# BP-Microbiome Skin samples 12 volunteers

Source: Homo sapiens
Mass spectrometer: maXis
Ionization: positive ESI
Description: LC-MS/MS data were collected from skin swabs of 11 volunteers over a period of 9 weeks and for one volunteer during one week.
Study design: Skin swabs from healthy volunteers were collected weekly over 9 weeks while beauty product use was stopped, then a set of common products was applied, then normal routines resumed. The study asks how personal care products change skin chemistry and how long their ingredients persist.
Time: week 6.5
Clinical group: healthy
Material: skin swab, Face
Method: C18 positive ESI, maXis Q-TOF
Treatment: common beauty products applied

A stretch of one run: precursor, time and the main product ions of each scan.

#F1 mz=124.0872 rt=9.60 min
strong (>30%): 124.088
medium (5-30%): 111.965

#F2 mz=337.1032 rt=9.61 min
strong (>30%): 165.138 337.103
medium (5-30%): 151.098 167.929 168.060 184.891 214.971

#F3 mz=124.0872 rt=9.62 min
strong (>30%): 124.088
medium (5-30%): 106.081

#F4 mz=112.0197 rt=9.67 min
strong (>30%): 97.007 98.008 101.012

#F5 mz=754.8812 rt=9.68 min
strong (>30%): 119.051 157.116 159.101 165.020 175.135 184.889 190.895 207.103 208.010 213.104 216.919 226.950 233.121 250.853 262.851 268.844 272.177 296.151 302.797 335.237 344.985 349.266 350.918 355.210 406.788 408.253 409.242 420.882 426.270 473.249 547.658 585.423 589.816 605.503 751.531 753.194

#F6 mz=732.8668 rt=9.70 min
strong (>30%): 90.981 119.055 120.959 132.987 157.121 159.101 163.097 215.166 233.036 249.156 251.127 251.206 277.204 279.233 289.095 293.179 299.063 304.228 328.876 328.969 353.798 356.222 362.955 384.758 394.770 394.864 400.808 427.309 525.833 546.779 562.500 563.740 692.491 699.966 706.164 730.569

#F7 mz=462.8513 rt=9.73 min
strong (>30%): 226.948 457.306
medium (5-30%): 80.949 100.021 148.032 158.962 183.213 187.791 206.867 218.918 221.192 226.884 227.009 227.951 230.980 244.919 260.077 260.860 265.193 296.877 304.873 322.251 326.910 388.918 392.774 394.091 415.774 447.400
weak (<5%): 159.098 289.088

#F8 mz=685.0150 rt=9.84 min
strong (>30%): 76.074 81.033 98.112 115.074 115.112 118.096 173.152 173.178 208.905 214.158 217.080 226.034 226.949 231.189 233.171 242.935 243.174 266.989 269.721 271.717 272.195 281.256 298.731 299.059 344.770 351.883 355.067 357.066 359.761 359.874 363.246 365.815 397.297 440.989 452.345 548.988

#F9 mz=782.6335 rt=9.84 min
strong (>30%): 185.150 216.922 226.943 227.198 267.265 281.243 282.244 552.866 622.398 698.971
medium (5-30%): 109.099 123.119 135.028 157.126 158.970 163.143 184.884 215.166 254.826 255.226 263.225 297.867 301.215 360.210 425.760 445.270 506.686 550.382 557.282 621.409 623.703 698.482 699.029 745.579 779.891 780.567

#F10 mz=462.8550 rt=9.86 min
strong (>30%): 226.948
medium (5-30%): 90.975 120.983 158.980 159.964 164.918 200.964 227.231 227.951 229.084 245.841 256.951 265.193 282.835 284.818 294.856 296.860 297.819 302.797 302.832 311.086 326.888 346.785 346.878 347.000 351.204 361.403 380.093 406.371 421.354 423.258 445.380 448.237 457.353 460.334
weak (<5%): 164.025

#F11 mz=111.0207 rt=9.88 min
strong (>30%): 99.512 108.518 109.514
medium (5-30%): 100.511 100.531 100.780 106.015

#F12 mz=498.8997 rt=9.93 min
strong (>30%): 226.951 294.936
medium (5-30%): 90.978 158.965 168.966 244.838 252.879 284.835 290.926 336.161 360.840 362.927 386.862 386.956 388.851 430.924 432.845 468.878 471.839 478.409 478.752 496.296 497.377
weak (<5%): 215.943 403.231

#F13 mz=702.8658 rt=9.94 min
strong (>30%): 92.965 141.074 184.885 225.126 226.951 262.120 430.909 566.899 570.885 675.670 699.040 699.381 699.488 699.993
medium (5-30%): 173.151 216.919 227.948 268.271 294.946 373.859 404.814 430.689 430.945 432.828 434.406 446.269 448.763 498.889 505.135 535.881 610.311 633.417 655.653 698.830 699.560 700.496

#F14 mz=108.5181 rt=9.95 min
strong (>30%): 98.014
medium (5-30%): 88.022 89.011 90.031 90.948 95.014 97.008 98.964 100.013
weak (<5%): 95.866 100.075

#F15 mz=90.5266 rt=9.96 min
strong (>30%): 79.019 88.025
medium (5-30%): 80.013 88.006 89.002

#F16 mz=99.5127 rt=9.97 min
strong (>30%): 88.005 88.023 97.009 97.030
medium (5-30%): 79.017 87.004 89.003 94.911 96.051 98.008

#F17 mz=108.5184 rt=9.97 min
strong (>30%): 87.006 96.011 96.028 98.015 105.015
medium (5-30%): 74.939 86.005 87.024 89.001 89.965 90.949 91.028 95.031 97.009 99.904 100.015 102.959 106.038

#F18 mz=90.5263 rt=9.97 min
strong (>30%): 88.024
medium (5-30%): 76.879 79.019 79.997 87.003

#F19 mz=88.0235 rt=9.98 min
strong (>30%): 79.020 88.022
medium (5-30%): 74.937

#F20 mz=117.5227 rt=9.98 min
strong (>30%): 82.013 85.942 94.942 98.960 99.958 100.022 100.950 101.038 114.959 115.959
medium (5-30%): 106.052
